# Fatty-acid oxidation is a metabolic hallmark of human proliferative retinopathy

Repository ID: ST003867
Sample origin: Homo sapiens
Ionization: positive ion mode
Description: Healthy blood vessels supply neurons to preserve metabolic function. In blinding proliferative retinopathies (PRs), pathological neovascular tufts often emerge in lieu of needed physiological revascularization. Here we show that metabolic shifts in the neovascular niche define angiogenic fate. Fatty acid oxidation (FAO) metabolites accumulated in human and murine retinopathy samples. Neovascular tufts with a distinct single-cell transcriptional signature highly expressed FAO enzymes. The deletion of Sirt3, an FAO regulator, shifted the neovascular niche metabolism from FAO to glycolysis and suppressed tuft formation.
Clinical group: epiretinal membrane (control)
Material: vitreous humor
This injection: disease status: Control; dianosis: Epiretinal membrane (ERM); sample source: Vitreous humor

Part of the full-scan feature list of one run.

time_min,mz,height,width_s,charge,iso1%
2.44,169.122,1.8e5,8,-,-
2.44,83.085,1.7e5,3,-,-
2.44,221.190,1.7e5,3,-,-
2.44,165.164,1.7e5,3,-,-
2.44,111.117,1.5e5,3,-,-
2.44,296.258,1.5e5,3,-,-
2.44,235.117,1.5e5,3,-,-
2.44,184.169,1.5e5,4,-,-
2.44,294.243,1.4e5,3,-,-
2.44,155.047,1.4e5,3,-,-
2.44,452.394,1.3e5,3,-,-
2.44,343.259,1.2e5,3,-,-
2.44,209.117,1.2e5,5,-,-
2.44,203.179,1.1e5,2,-,-
2.44,93.070,1.1e5,4,-,-
2.44,183.174,1.1e5,2,-,-
2.44,267.159,1.0e5,4,-,-
2.44,105.070,1.0e5,4,-,-
2.44,447.310,9.2e4,2,-,-
2.44,458.347,9.0e4,2,-,-
2.44,284.222,8.9e4,4,-,-
2.44,263.237,8.8e4,4,-,-
2.45,372.347,1.1e6,2,1,27
2.45,214.180,9.0e5,3,1,16
2.45,95.085,7.8e5,3,-,-
2.45,208.170,7.0e5,3,1,11
2.45,273.253,5.6e5,2,-,-
2.45,354.336,4.9e5,3,1,29
2.45,97.065,4.2e5,5,-,-
2.45,180.175,4.1e5,3,-,-
2.45,81.070,3.6e5,3,-,-
2.45,147.117,3.2e5,4,-,-
2.45,139.075,3.1e5,7,-,-
2.45,97.101,3.1e5,3,-,-
2.45,227.164,2.4e5,3,-,-
2.45,144.138,2.2e5,3,-,-
2.45,163.148,1.9e5,3,-,-
2.45,179.143,1.8e5,3,-,-
2.45,181.159,1.7e5,3,-,-
2.45,195.138,1.5e5,8,-,-
2.45,245.175,1.5e5,3,-,-
2.45,197.154,1.4e5,5,-,-
2.45,415.316,1.4e5,2,-,-
2.45,300.290,1.4e5,2,-,-
2.45,210.185,1.2e5,2,-,-
2.45,161.132,1.2e5,3,-,-
2.45,113.096,1.2e5,3,-,-
2.45,191.143,1.1e5,10,-,-
2.45,203.139,1.1e5,2,-,-
2.45,173.132,1.0e5,4,-,-
2.45,225.124,1.0e5,2,-,-
2.45,266.211,9.8e4,3,-,-
2.45,266.173,8.9e4,3,-,-
2.45,304.991,8.9e4,4,-,-
2.45,237.148,8.4e4,4,-,-
2.45,167.143,7.9e4,4,-,-
2.46,366.067,3.7e5,3,-,-
2.46,209.154,3.7e5,4,1,15
2.46,165.127,2.7e5,4,-,-
2.46,289.248,2.6e5,2,-,-
2.46,536.165,1.4e5,144,1,44
2.46,116.107,1.3e5,12,-,-
2.46,191.128,9.6e4,3,-,-
2.46,359.254,9.5e4,3,-,-
2.46,137.132,9.0e4,6,-,-
2.46,227.212,8.5e4,3,-,-
2.46,163.112,8.5e4,9,-,-
2.47,183.138,4.2e5,4,1,13
2.47,85.065,1.8e5,9,-,-
2.47,203.091,1.0e5,7,-,-
2.47,73.065,8.0e5,5,-,-
2.47,210.061,7.6e5,6,1,6
2.47,218.154,4.7e5,3,1,15
2.47,230.175,4.1e5,4,1,14
2.47,343.188,1.7e5,3,-,-
2.47,162.998,1.2e5,6,-,-
2.47,194.154,8.4e4,5,-,-
2.47,443.359,7.9e4,3,-,-
2.48,207.159,1.0e6,5,1,11
2.48,139.042,4.8e5,6,-,-
2.48,131.107,3.0e5,5,-,-
2.49,186.149,2.1e5,15,-,-
2.50,156.138,4.5e5,5,1,8
2.50,85.076,3.0e5,2,-,-
2.50,244.227,8.3e4,4,-,-
2.51,234.149,9.9e4,4,-,-
2.51,343.986,9.7e4,10,-,-
2.52,198.149,1.2e6,5,1,10
2.52,216.159,1.7e5,6,-,-
2.52,181.122,1.5e5,9,-,-
2.53,221.003,3.4e5,6,-,-
2.54,242.175,1.6e5,6,1,14
2.54,370.295,8.2e4,6,-,-
2.55,365.105,1.8e5,14,-,-
2.55,204.138,1.2e5,5,-,-
2.55,214.084,8.4e4,23,-,-
2.56,389.032,7.3e5,9,1,15
2.56,220.133,9.6e4,5,-,-
2.57,137.096,4.0e5,13,1,11
2.58,102.091,3.2e5,7,-,-
